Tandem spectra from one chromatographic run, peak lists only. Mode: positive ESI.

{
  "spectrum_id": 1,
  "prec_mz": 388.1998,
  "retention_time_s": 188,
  "ions": [[171.1508,100],[368.6729,24],[369.6686,22],[297.1424,21],[346.6754,20],[369.1680,19],[342.1800,17],[360.6663,16],[311.1326,15],[245.1299,15],[300.0985,15],[199.1466,14],[347.1783,14],[361.1634,13],[149.1077,13],[255.0708,13],[318.1172,12],[378.1809,12]]
}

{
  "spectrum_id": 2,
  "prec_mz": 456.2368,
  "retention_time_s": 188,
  "ions": [[136.0750,100],[235.1444,36],[120.0823,12],[405.2148,12],[292.1276,9],[229.1561,7],[263.1379,6],[384.1971,6],[393.1902,6],[325.1734,6],[137.0748,5],[247.1463,4],[239.0808,4],[383.2302,4],[118.0687,4],[345.0311,3],[133.0186,3],[450.1942,3]]
}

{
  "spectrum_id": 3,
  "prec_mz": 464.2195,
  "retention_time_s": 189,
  "ions": [[407.6777,100],[408.1744,33],[464.2184,22],[136.0762,13],[408.6760,11],[86.0952,10],[336.1463,7],[318.1531,6],[407.1823,6],[120.0798,5],[412.1179,5],[415.1868,5],[170.9118,5],[409.1952,4],[399.1621,4],[455.7130,4],[412.1822,4],[214.9612,4]]
}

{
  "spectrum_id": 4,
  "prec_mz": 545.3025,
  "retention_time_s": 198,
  "ions": [[173.1306,100],[383.2318,86],[229.1561,82],[286.1765,38],[201.1251,36],[116.0690,30],[245.1249,27],[300.1936,27],[337.2227,22],[217.1322,21],[155.0818,20],[384.2348,20],[301.1955,18],[538.2280,17],[230.1593,17],[325.1519,16],[399.2103,16],[438.7423,16]]
}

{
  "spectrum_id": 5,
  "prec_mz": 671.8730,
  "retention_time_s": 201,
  "ions": [[197.1276,100],[169.1330,64],[296.1958,39],[367.2759,28],[395.2575,28],[671.8719,22],[84.0799,20],[110.0719,19],[342.1808,17],[268.1743,17],[417.2444,16],[171.0728,15],[562.3505,15],[86.0953,14],[254.2091,14],[579.2779,14],[422.8453,13],[368.0697,13]]
}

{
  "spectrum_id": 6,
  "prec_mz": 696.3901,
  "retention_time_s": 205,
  "ions": [[245.1147,100],[583.3234,24],[342.1811,21],[200.1395,19],[584.3276,18],[86.0962,15],[228.1336,13],[455.2634,12],[246.1206,10],[620.3438,9],[129.1014,9],[84.0832,8],[537.3015,7],[639.3561,7],[217.1333,6],[360.1930,6],[215.1423,6],[638.3342,6]]
}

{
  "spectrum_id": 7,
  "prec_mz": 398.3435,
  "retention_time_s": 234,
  "ions": [[398.3416,100],[360.0982,9],[217.0237,9],[246.9535,9],[369.1506,8],[170.0603,8],[162.8223,8],[130.0685,7],[378.8719,7],[161.9756,7],[190.9249,7],[220.9288,7],[115.9598,6],[175.1225,6],[238.9139,6],[202.9357,6],[293.1239,6],[238.0925,5]]
}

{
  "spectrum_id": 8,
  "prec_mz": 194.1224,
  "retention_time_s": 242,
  "ions": [[135.0446,100],[107.0504,83],[136.0501,12],[194.1187,10],[134.9399,9],[136.0882,9],[132.9261,7],[115.9430,7],[77.0395,6],[108.0500,6],[105.0724,5],[148.0758,5],[136.9247,4]]
}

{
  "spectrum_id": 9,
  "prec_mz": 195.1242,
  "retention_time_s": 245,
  "ions": [[135.0444,100],[107.0493,43],[136.0439,9],[84.9588,9],[136.9582,8],[98.0603,8],[91.0553,8],[122.0356,8],[124.1096,7],[103.0481,7],[139.0328,7],[150.0607,6],[163.1495,5],[163.0381,5],[111.0422,4]]
}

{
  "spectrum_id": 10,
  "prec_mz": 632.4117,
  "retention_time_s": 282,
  "ions": [[355.2635,100],[465.2537,24],[356.2664,23],[373.2749,23],[447.2436,16],[431.2772,10],[466.2558,8],[374.2757,7],[483.2605,5],[448.2444,5],[357.2701,4],[432.2788,4],[337.2532,4],[428.2660,3],[429.2314,3],[410.2575,2],[419.2599,2]]
}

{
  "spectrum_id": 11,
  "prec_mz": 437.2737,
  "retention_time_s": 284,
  "ions": [[355.2646,100],[427.1924,54],[434.2867,51],[409.1843,42],[407.1757,13],[433.2897,13],[410.1890,12],[340.0819,11],[428.2007,11],[435.2444,10],[435.2908,10],[227.1460,10],[352.8340,10],[356.2666,10],[389.1670,9],[299.1981,8],[389.7287,8],[161.1277,8]]
}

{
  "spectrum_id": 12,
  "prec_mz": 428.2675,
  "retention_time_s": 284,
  "ions": [[355.2637,100],[356.2677,27],[245.1547,6],[337.2537,6],[373.2731,5],[411.2184,4],[213.1656,4],[159.1169,4],[357.2713,3],[227.1792,3],[145.1044,3],[199.1485,3],[119.0864,3],[161.1339,2],[105.0704,2],[133.1010,2],[313.2170,2]]
}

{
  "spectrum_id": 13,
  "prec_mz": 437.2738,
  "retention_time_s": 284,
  "ions": [[355.2639,100],[434.2882,39],[409.1817,35],[356.2669,34],[427.2010,25],[410.1868,21],[245.1532,10],[428.1899,9],[133.0915,9],[211.0982,9],[411.1951,8],[163.1476,7],[228.1891,7],[412.1754,7],[201.1598,7],[295.2451,7],[400.2354,6],[196.1313,6]]
}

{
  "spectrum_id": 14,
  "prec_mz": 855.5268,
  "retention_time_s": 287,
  "ions": [[855.5300,100],[447.2496,27],[465.2519,14],[431.2779,12],[453.2589,10],[448.2578,8],[483.2589,7],[651.3795,6],[466.2542,5],[355.2559,5],[651.8731,4],[373.2677,4],[544.7338,4],[432.3018,3],[414.2911,3],[576.3000,3],[443.2004,3],[534.3288,3]]
}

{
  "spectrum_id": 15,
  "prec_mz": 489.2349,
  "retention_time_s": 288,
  "ions": [[465.2528,100],[447.2422,80],[80.9473,31],[429.2348,26],[432.2816,23],[454.2605,23],[483.2630,22],[453.2548,19],[431.2853,18],[471.2838,14],[434.2521,14],[215.1768,13],[466.2560,12],[355.2695,10],[448.2696,10],[160.1200,9],[136.0738,9],[433.2343,8]]
}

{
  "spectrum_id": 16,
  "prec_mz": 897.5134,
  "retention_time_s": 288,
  "ions": [[489.2353,100],[491.2362,41],[490.2396,36],[453.2538,29],[431.2777,22],[856.5161,13],[86.0963,11],[356.2251,10],[492.2312,9],[86.0588,8],[274.1025,7],[241.0865,6],[607.7488,6],[770.4003,6],[437.2397,6],[400.1945,6],[877.5225,6],[612.8475,6]]
}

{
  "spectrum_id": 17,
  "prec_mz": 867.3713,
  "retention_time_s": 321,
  "ions": [[453.1699,100],[454.1734,30],[455.1663,14],[201.1173,7],[328.9781,6],[274.1397,6],[471.2882,6],[233.1642,5],[90.9751,5],[289.8655,5],[624.2436,5],[561.3332,5],[320.8864,5],[490.8488,5],[225.0974,5],[312.9153,5],[618.7868,5],[507.8963,4]]
}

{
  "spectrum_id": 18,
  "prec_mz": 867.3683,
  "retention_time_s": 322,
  "ions": [[453.1680,100],[454.1648,21],[455.1658,19],[453.3697,5],[158.9625,5],[129.1024,5],[455.1161,4],[439.1977,3],[558.2022,3],[533.7339,3],[482.8210,3],[437.1847,3],[388.8625,3],[430.1878,3],[453.2430,3],[713.7858,3],[437.4555,3],[592.8266,3]]
}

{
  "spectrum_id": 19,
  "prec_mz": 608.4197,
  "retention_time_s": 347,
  "ions": [[357.2790,100],[358.2833,26],[449.2578,24],[431.2483,15],[467.2686,13],[450.2614,8],[432.2553,5],[339.2714,4],[468.2752,4],[412.2708,4],[243.2123,3],[221.1570,3],[135.1161,2],[215.1812,2],[403.2668,2],[181.1203,2],[359.2834,2],[394.2655,2]]
}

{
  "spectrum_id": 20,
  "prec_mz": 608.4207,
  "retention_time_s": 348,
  "ions": [[357.2796,100],[358.2820,30],[449.2558,17],[431.2511,14],[467.2682,9],[450.2638,6],[359.2878,5],[412.2789,5],[432.2527,4],[339.2691,4],[468.2727,4],[403.7684,3],[412.7784,3],[413.2354,2],[321.2575,2],[229.1979,2],[395.2667,2],[394.2680,2]]
}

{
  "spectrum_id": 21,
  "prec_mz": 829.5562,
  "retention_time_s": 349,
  "ions": [[437.2646,100],[438.2665,39],[437.1934,29],[829.5555,9],[438.1964,6],[415.2811,5],[827.5317,4],[757.5134,3],[439.2737,3],[416.2886,3],[433.2796,3],[357.2760,3],[618.3676,2],[455.2651,2]]
}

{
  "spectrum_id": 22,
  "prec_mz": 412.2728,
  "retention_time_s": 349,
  "ions": [[357.2796,100],[358.2844,48],[147.1198,15],[135.1174,12],[275.2015,11],[119.0867,10],[395.2277,10],[215.1777,7],[175.1496,7],[287.2111,7],[396.2249,6],[133.0996,6],[149.1359,6],[229.1953,6],[247.1706,6],[121.1033,5],[163.1097,5],[219.1722,5]]
}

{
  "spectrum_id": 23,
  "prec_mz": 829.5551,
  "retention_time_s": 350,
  "ions": [[437.2642,100],[437.1952,25],[438.2679,21],[829.5589,8],[438.1997,6],[439.2721,6],[415.2791,6],[757.5119,4],[455.2802,3],[416.2852,3],[627.3953,3],[439.2070,2]]
}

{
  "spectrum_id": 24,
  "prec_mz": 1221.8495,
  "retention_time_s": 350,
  "ions": [[829.5571,100],[830.5598,51],[437.2651,49],[831.5647,15],[438.2694,12],[825.5434,11],[824.5436,11],[823.5381,5],[827.5308,3],[826.5464,3],[439.2757,3],[832.5717,2],[455.2808,2]]
}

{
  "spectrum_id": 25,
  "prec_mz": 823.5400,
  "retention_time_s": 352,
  "ions": [[823.5364,100],[437.2650,21],[431.2769,13],[627.3900,12],[449.2620,11],[627.8939,7],[437.2006,7],[415.2843,6],[432.2647,6],[433.2660,4],[416.2917,4],[628.3937,4],[435.1663,4],[414.2513,4],[467.2680,3],[357.2765,3],[628.8984,3],[696.6800,3]]
}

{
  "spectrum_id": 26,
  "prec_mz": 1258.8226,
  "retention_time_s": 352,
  "ions": [[473.2409,100],[475.2366,31],[474.2427,27],[476.2426,9],[865.5432,7],[867.5406,7],[866.5336,4],[415.2792,3],[357.2778,3],[868.5474,3],[437.2684,2]]
}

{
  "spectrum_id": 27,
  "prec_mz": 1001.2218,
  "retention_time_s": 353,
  "ions": [[608.4216,100],[608.9210,50],[609.4263,21],[823.5338,9],[610.4172,8],[357.2755,8],[599.9218,6],[609.9318,5],[805.5633,4],[599.4271,4],[824.5403,4],[600.4056,2],[292.0856,2],[424.8631,2]]
}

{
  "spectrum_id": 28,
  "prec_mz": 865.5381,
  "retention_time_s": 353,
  "ions": [[473.2413,100],[475.2443,34],[474.2390,28],[437.2593,26],[476.2478,16],[425.1064,12],[438.2653,9],[788.8693,8],[80.9455,8],[240.1379,8],[82.9439,7],[473.1760,7],[661.1611,7],[733.9486,7],[824.5881,6],[449.2516,6],[459.2919,6],[120.0807,6]]
}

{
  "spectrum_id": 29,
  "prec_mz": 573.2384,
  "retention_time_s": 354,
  "ions": [[437.2669,100],[505.2506,17],[438.2616,16],[415.2834,11],[431.2531,11],[439.2786,10],[506.2487,7],[253.0353,7],[111.0844,6],[455.2711,6],[304.8945,5],[412.1866,5],[429.1890,5],[492.2349,5],[558.4465,5],[561.1981,5],[127.0775,5],[86.0951,5]]
}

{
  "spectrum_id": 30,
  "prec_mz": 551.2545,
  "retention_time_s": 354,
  "ions": [[437.2639,100],[438.2671,37],[505.2524,26],[415.2834,14],[158.9630,8],[413.2317,8],[155.0847,8],[506.2673,7],[505.3106,6],[348.2138,5],[288.2136,5],[415.2272,5],[465.2072,4],[470.3015,4],[549.2207,4],[184.0199,4],[405.2025,4],[455.2699,4]]
}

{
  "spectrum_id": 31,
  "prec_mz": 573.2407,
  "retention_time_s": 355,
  "ions": [[437.2632,100],[438.2630,36],[505.2457,17],[449.2419,13],[447.0956,10],[264.9353,10],[381.0976,10],[527.1649,9],[299.1255,9],[439.2717,9],[90.9746,8],[570.3120,8],[223.1519,8],[538.7871,8],[555.1942,8],[495.2073,8],[529.1786,8],[425.2021,7]]
}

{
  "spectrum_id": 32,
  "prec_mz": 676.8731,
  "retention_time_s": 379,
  "ions": [[200.9532,100],[336.9233,15],[226.9512,11],[268.9620,8],[86.1006,7],[106.9684,7],[158.9618,7],[226.9787,7],[472.1817,7],[317.2083,6],[332.9143,6],[565.8301,6],[194.0266,5],[230.9224,5],[377.0298,5],[357.1504,5],[372.1445,5],[414.8841,5]]
}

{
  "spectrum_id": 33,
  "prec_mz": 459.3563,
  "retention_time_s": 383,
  "ions": [[459.3555,100],[120.9910,15],[187.0014,15],[184.8880,14],[147.1155,12],[457.3423,11],[157.0855,11],[128.9525,10],[416.2871,9],[395.1538,9],[199.0211,9],[457.2732,9],[181.0505,8],[198.9578,8],[109.1023,8],[252.8783,7],[228.2075,7],[273.9041,5]]
}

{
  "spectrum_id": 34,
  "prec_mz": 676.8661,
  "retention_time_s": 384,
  "ions": [[200.9526,100],[336.9254,22],[437.1851,11],[347.1687,9],[111.1179,8],[200.9989,8],[268.9465,7],[419.1830,7],[263.1006,7],[271.9604,7],[368.8922,7],[337.1052,6],[121.0623,6],[343.1325,6],[402.8320,6],[343.1773,6],[128.9493,6],[200.8868,6]]
}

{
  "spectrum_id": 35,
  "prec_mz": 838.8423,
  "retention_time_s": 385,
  "ions": [[226.9524,100],[362.9243,57],[158.9638,37],[430.9177,21],[200.9506,14],[485.2850,14],[498.9012,13],[363.9354,12],[308.7090,12],[80.9488,11],[644.0399,11],[354.8208,10],[362.8521,9],[488.8739,9],[640.8175,9],[773.4205,9],[494.7645,9],[174.9498,9]]
}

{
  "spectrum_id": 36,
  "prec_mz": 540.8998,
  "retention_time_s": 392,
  "ions": [[200.9531,100],[252.8808,13],[226.9486,9],[446.8970,6],[539.3196,5],[419.6952,5],[256.2612,5],[406.1514,5],[216.9349,5],[260.1280,5],[456.2458,4],[311.2971,4],[200.9154,4],[282.2761,4],[444.2480,4],[269.1273,4],[368.0592,4],[174.9532,4]]
}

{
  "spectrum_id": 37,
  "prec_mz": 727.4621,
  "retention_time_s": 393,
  "ions": [[727.4594,100],[320.8668,18],[388.8569,17],[226.9597,14],[617.1657,13],[724.9696,13],[514.8951,12],[322.8878,12],[213.9398,12],[158.9622,11],[252.8852,11],[454.9668,11],[123.0394,10],[257.9633,10],[216.9447,9],[318.8728,9],[635.8062,9],[255.9730,9]]
}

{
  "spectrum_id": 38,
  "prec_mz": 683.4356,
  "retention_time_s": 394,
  "ions": [[683.4396,100],[359.0340,11],[548.2842,11],[446.8355,10],[515.4090,10],[212.1075,10],[298.9240,10],[216.9210,9],[91.9806,9],[345.2405,8],[622.1765,8],[667.5421,8],[242.9391,8],[286.9760,8],[389.0881,8],[207.0579,8],[160.9693,8],[357.0643,8]]
}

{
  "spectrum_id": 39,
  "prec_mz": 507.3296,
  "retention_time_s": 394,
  "ions": [[507.3252,100],[155.0717,15],[435.2216,14],[291.1941,14],[257.1941,14],[437.2859,13],[391.8398,13],[372.1423,11],[186.9166,11],[472.3199,11],[357.0778,11],[136.0597,10],[505.2939,10],[142.0611,10],[225.8782,9],[438.1731,9],[310.3073,8],[504.3093,8]]
}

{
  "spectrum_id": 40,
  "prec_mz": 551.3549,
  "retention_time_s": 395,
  "ions": [[551.3530,100],[345.2342,8],[535.3103,8],[182.8950,8],[215.0034,8],[219.1305,7],[298.9195,7],[437.2936,7],[86.0937,7],[299.3550,7],[515.3332,7],[548.2318,6],[549.4130,6],[182.0468,6],[218.9227,6],[368.1365,6],[511.1519,6],[296.2913,6]]
}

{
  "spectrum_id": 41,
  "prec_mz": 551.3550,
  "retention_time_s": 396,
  "ions": [[551.3569,100],[437.2629,25],[548.4147,14],[425.2180,11],[139.1451,11],[495.1776,10],[216.9254,9],[170.0914,8],[298.3647,8],[169.0170,7],[529.7707,7],[549.4857,7],[349.0647,7],[283.2571,7],[329.0392,6],[355.1999,6],[117.0270,6],[331.1707,6]]
}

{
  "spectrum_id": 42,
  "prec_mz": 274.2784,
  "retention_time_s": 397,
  "ions": [[274.2761,100],[256.2598,19],[102.0915,11],[203.0975,10],[88.0759,9],[106.0878,9],[136.0846,9],[254.2571,7],[182.0935,7],[190.1004,6],[135.0011,6],[272.3002,6],[257.2660,5]]
}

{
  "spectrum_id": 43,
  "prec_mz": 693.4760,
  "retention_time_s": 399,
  "ions": [[693.4816,100],[226.9543,45],[216.9269,28],[360.3206,21],[200.9612,20],[90.9770,19],[286.8531,18],[420.8934,18],[284.9752,14],[402.8969,12],[429.3082,12],[682.2897,12],[128.9551,12],[202.9909,11],[508.6956,11],[301.1481,11],[356.0753,11],[174.9536,11]]
}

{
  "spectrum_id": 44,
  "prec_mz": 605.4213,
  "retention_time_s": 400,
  "ions": [[200.9521,100],[605.4207,50],[336.9289,13],[226.9534,9],[90.9760,8],[262.8741,7],[264.9285,7],[128.9514,7],[271.2036,7],[245.0771,6],[394.2210,5],[475.2939,5],[419.1033,5],[447.2324,5],[224.8922,5],[374.8369,5],[424.7624,5],[207.0951,5]]
}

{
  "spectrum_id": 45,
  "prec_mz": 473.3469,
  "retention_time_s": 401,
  "ions": [[473.3469,100],[200.9499,46],[158.9609,8],[214.0133,8],[82.0718,8],[442.2601,8],[90.9763,7],[285.8082,7],[80.9482,6],[471.3705,6],[470.3823,6],[165.0868,5],[224.9720,5],[413.8023,5],[217.1329,5],[341.1098,4]]
}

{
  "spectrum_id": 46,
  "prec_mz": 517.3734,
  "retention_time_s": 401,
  "ions": [[517.3735,100],[344.9817,11],[297.2272,10],[421.0122,10],[202.0419,8],[198.9713,8],[242.9422,8],[460.3357,8],[175.0372,7],[309.1429,7],[462.2550,7],[90.9740,7],[128.9521,7],[135.0024,7],[174.9536,7],[381.1853,7],[515.5051,7],[316.9865,7]]
}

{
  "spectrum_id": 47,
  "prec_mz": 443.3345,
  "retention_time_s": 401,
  "ions": [[443.3385,100],[255.2382,15],[325.1114,13],[343.2247,12],[441.4666,10],[436.8027,10],[441.1440,10],[175.0356,9],[377.1956,8],[440.0976,6],[423.4026,6]]
}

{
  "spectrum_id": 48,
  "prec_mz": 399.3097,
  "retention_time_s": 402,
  "ions": [[399.3069,100],[128.9534,28],[143.1026,9],[290.1390,9],[287.1290,8],[311.1257,8],[189.1614,8],[240.2314,8],[227.1092,8],[361.1835,5],[397.3022,5],[361.2966,5]]
}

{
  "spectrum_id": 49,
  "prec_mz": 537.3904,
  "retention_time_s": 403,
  "ions": [[200.9528,100],[256.2633,57],[311.2983,30],[537.3922,12],[233.1529,10],[264.2652,8],[226.0479,8],[534.4863,8],[257.2677,7],[253.1078,7],[285.2990,7],[97.0645,7],[312.2972,7],[277.1472,7],[419.1935,7],[475.3351,7],[90.9762,7],[225.0459,6]]
}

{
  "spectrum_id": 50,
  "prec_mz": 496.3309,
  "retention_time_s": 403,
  "ions": [[226.9513,100],[158.9646,77],[90.9773,72],[83.0594,15],[184.8882,12],[226.8848,12],[378.2840,11],[437.2671,11],[451.2361,11],[227.1799,11],[223.9128,10],[142.0851,10],[311.2880,10],[411.2812,9],[496.3325,9],[109.1008,9],[159.0066,8],[357.2000,8]]
}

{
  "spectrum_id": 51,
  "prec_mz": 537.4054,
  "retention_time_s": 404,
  "ions": [[200.9560,100],[256.2628,44],[311.2955,28],[128.9527,25],[302.8642,12],[284.2954,12],[497.1834,11],[158.9619,11],[523.2667,10],[177.1285,10],[537.4013,10],[534.5012,9],[329.0852,8],[302.3034,8],[480.1980,8],[184.8896,7],[310.9229,7],[223.0619,7]]
}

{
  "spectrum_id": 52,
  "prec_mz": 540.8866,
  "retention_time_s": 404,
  "ions": [[200.9530,100],[311.2970,25],[256.2628,23],[336.9263,20],[283.2619,11],[257.2709,9],[284.2970,8],[184.8918,6],[268.9360,6],[283.0573,5],[211.0322,5],[284.2574,5],[158.9642,4],[451.1631,4],[89.0589,4],[139.9482,4],[471.3171,4],[285.2981,4]]
}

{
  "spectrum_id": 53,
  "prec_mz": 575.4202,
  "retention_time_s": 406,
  "ions": [[575.4149,100],[437.2585,16],[437.1922,15],[90.9764,14],[162.1312,11],[242.9479,11],[132.9849,10],[438.1924,9],[229.0548,9],[439.1485,9],[573.4014,9],[407.2304,8],[573.1602,8],[226.9606,8],[353.1824,8],[252.8836,7],[311.2997,6],[260.8653,6]]
}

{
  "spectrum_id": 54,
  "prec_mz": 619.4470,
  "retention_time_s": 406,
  "ions": [[540.0041,100],[477.9894,54],[619.4431,45],[558.0201,44],[393.9673,31],[475.9940,31],[415.9725,22],[413.9799,21],[541.0013,20],[292.9272,13],[414.9659,12],[331.9561,11],[329.9615,11],[291.9425,9],[455.9933,9],[309.9564,8],[290.9240,8],[333.9507,8]]
}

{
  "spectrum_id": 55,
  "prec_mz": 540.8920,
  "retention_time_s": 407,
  "ions": [[200.9511,100],[256.2650,28],[311.2957,26],[407.2406,20],[284.2962,13],[257.2748,12],[226.8776,11],[135.0028,10],[538.5470,9],[201.9564,9],[336.9254,7],[408.2401,7],[438.1947,7],[476.2941,7],[265.8991,6],[252.8762,6],[312.3199,6],[182.9017,6]]
}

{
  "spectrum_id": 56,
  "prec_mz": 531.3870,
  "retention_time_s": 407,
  "ions": [[531.3912,100],[256.2655,19],[283.2657,17],[158.9665,12],[90.9786,9],[467.3093,8],[461.0365,6],[295.2635,6],[226.9555,6],[529.3309,6],[328.8075,5],[155.0835,5],[256.9225,5],[243.2581,5],[391.2125,5],[498.3217,5],[85.0968,5],[202.9482,5]]
}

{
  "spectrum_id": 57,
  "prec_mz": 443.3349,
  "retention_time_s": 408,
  "ions": [[443.3371,100],[128.9543,16],[107.0811,6],[371.1183,6],[170.9645,5],[284.8459,5],[164.9288,5],[343.2277,4],[213.2444,4],[399.2307,4],[184.8887,4],[262.8670,4],[379.1455,4]]
}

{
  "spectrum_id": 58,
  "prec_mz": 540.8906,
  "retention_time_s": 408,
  "ions": [[200.9525,100],[311.2971,51],[407.2447,44],[256.2640,41],[252.8772,12],[284.2955,11],[184.8938,11],[284.2699,10],[476.2940,10],[90.9756,9],[226.9575,9],[158.9671,8],[408.2425,8],[283.2616,7],[273.2560,6],[257.2676,6],[312.2963,6],[128.9553,6]]
}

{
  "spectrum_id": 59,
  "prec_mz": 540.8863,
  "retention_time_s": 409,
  "ions": [[200.9525,100],[311.2932,36],[256.2672,33],[407.2419,19],[284.3024,16],[226.9506,12],[476.3007,12],[283.2691,9],[252.8760,8],[408.2354,8],[90.9755,8],[521.5322,7],[321.1848,7],[253.8891,7],[351.2130,6],[192.1020,6],[322.2105,6],[97.0992,5]]
}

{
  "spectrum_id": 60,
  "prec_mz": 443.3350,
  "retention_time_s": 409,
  "ions": [[443.3326,100],[441.3121,12],[128.9530,8],[110.0724,8],[184.0752,7],[90.9792,6],[306.2625,6],[400.2410,6],[184.8883,6],[240.9705,6],[303.8621,5],[203.0307,4],[359.0225,3]]
}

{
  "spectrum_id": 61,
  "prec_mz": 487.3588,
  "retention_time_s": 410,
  "ions": [[487.3616,100],[485.1112,23],[158.9666,11],[200.9518,10],[283.2614,8],[438.2592,6],[484.4942,6],[228.2418,6],[255.2280,5],[190.1731,5],[485.2866,5],[302.1449,5],[217.0827,5],[355.0959,5],[405.1794,4],[473.2520,4],[123.0380,4],[256.2515,4]]
}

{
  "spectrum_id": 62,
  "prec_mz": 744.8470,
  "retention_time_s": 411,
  "ions": [[200.9530,100],[336.9275,37],[226.9503,14],[337.9326,9],[405.9126,7],[311.9470,7],[404.8329,7],[259.9500,7],[404.9347,7],[472.9048,6],[336.8553,5],[605.5400,5],[266.9664,5],[741.4747,5],[359.3239,5],[405.8472,5],[266.8849,5],[624.8668,5]]
}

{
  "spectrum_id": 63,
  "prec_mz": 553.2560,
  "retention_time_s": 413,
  "ions": [[553.2561,100],[550.6253,26],[551.6315,14],[419.1812,8],[283.2629,6],[311.2958,4],[420.1922,3],[551.3469,3],[486.1053,2],[237.9412,2],[551.5634,2],[280.9172,2],[326.3079,2],[455.2823,2],[550.5726,2],[123.1182,2],[181.0872,2],[210.0570,2]]
}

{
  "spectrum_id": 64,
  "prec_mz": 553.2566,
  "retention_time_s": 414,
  "ions": [[553.2567,100],[550.6258,26],[551.6317,12],[419.1809,9],[551.3500,3],[493.1902,2],[537.0212,2],[90.9764,2],[485.1189,2],[119.0878,2],[264.9374,2],[420.1954,2],[265.1023,2],[285.1131,2],[287.3171,2],[385.1895,2],[551.2910,2],[286.3130,2]]
}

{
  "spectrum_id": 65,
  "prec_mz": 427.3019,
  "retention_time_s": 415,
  "ions": [[90.9757,100],[158.9626,57],[427.2984,54],[226.9575,40],[425.2893,38],[357.1419,20],[315.1154,14],[95.0880,10],[177.9090,10],[184.8888,9],[93.0699,8],[342.8138,8],[138.0642,7],[171.0045,6],[181.1653,6],[190.9744,6],[360.3232,6],[179.9666,6]]
}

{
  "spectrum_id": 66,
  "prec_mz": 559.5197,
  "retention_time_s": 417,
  "ions": [[559.5167,100],[226.9504,19],[158.9618,14],[216.9225,12],[90.9791,12],[447.2438,8],[425.1221,7],[279.2037,7],[288.1644,7],[158.1264,6],[231.1253,6],[256.2646,6],[447.0641,6],[397.2995,5],[145.1060,5],[500.3628,5],[360.1930,5],[184.8950,5]]
}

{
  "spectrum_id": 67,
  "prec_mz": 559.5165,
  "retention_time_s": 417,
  "ions": [[559.5181,100],[90.9761,16],[226.9529,15],[200.9489,13],[311.2937,9],[357.1506,9],[541.3909,7],[184.8931,7],[128.9505,6],[225.1167,6],[254.9842,6],[186.8880,5],[150.9944,5],[216.9381,5],[239.9319,5],[267.1157,5],[318.9597,5],[377.0284,5]]
}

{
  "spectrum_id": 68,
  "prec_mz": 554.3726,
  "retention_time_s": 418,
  "ions": [[554.3697,100],[551.3251,32],[226.9558,18],[550.6300,18],[552.6305,17],[495.2580,15],[551.6225,12],[506.2468,11],[216.9240,10],[509.3199,10],[552.7927,10],[552.3167,10],[313.1813,9],[347.9282,9],[551.3762,9],[552.3777,9],[88.0731,9],[197.0466,8]]
}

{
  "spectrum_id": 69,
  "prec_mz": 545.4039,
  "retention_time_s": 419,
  "ions": [[545.4051,100],[542.5376,15],[256.2644,12],[258.2740,10],[543.5457,10],[489.3623,8],[313.3094,8],[90.9758,8],[285.3014,6],[320.8662,6],[312.2982,6],[274.2790,5],[121.0306,5],[542.3879,5],[294.8601,5],[266.1711,5],[210.1966,5],[250.1794,5]]
}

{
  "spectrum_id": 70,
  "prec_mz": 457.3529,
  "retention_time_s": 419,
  "ions": [[457.3530,100],[184.8896,30],[252.8789,12],[185.8883,7],[135.0819,6],[242.2427,6],[99.0743,5],[120.9872,5],[267.1109,5],[313.1580,5],[288.1226,4],[455.2634,4],[436.3494,4],[81.0185,4],[419.2201,4],[91.0556,4],[274.9096,4],[316.1576,4]]
}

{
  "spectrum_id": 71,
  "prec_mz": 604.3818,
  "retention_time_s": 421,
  "ions": [[604.3835,100],[200.9535,29],[548.3237,16],[602.3640,6],[158.9632,6],[549.3164,5],[226.9531,3],[474.2515,2],[268.9470,2],[492.2623,2],[601.2654,2],[90.9771,2],[128.9548,2],[336.9296,1],[579.4089,1],[381.2795,1],[535.4280,1],[543.3234,1]]
}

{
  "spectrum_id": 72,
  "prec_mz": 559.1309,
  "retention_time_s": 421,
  "ions": [[559.1320,100],[357.1502,9],[90.9772,7],[311.3059,6],[557.4031,6],[158.9681,6],[216.9312,5],[284.2674,4],[283.2619,4],[429.0885,3],[556.8339,3],[159.9672,3],[535.5806,3],[345.1901,3],[556.8752,3],[237.0882,3],[335.2221,3],[425.1425,3]]
}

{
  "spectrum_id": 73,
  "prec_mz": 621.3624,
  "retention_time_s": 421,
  "ions": [[621.3607,100],[540.0082,73],[477.9994,27],[475.9966,21],[619.4366,12],[455.9894,12],[290.9331,11],[226.9517,11],[393.9701,11],[558.0175,11],[289.9419,9],[338.3392,9],[413.9809,8],[457.9931,8],[352.9395,7],[618.4436,7],[353.9641,7],[331.9589,7]]
}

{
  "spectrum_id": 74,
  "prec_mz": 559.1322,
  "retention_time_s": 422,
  "ions": [[559.1302,100],[311.3011,10],[158.9617,9],[90.9774,8],[226.9498,6],[218.9154,5],[301.2059,5],[224.0615,4],[216.9225,3],[557.4147,3],[240.2344,3],[283.0511,3],[555.8804,3],[288.1646,3],[205.1254,3],[283.2592,3],[127.0400,2],[223.0717,2]]
}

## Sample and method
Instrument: maXis
Sample: time: 72 h anaerobic incubation; medium: reinforced clostridial medium with bile salts; strain: Propionibacterium acnes HL038PA1; method: polar C18 reverse phase, positive ESI, maXis Q-ToF; run type: medium control; extract: methanol
Project: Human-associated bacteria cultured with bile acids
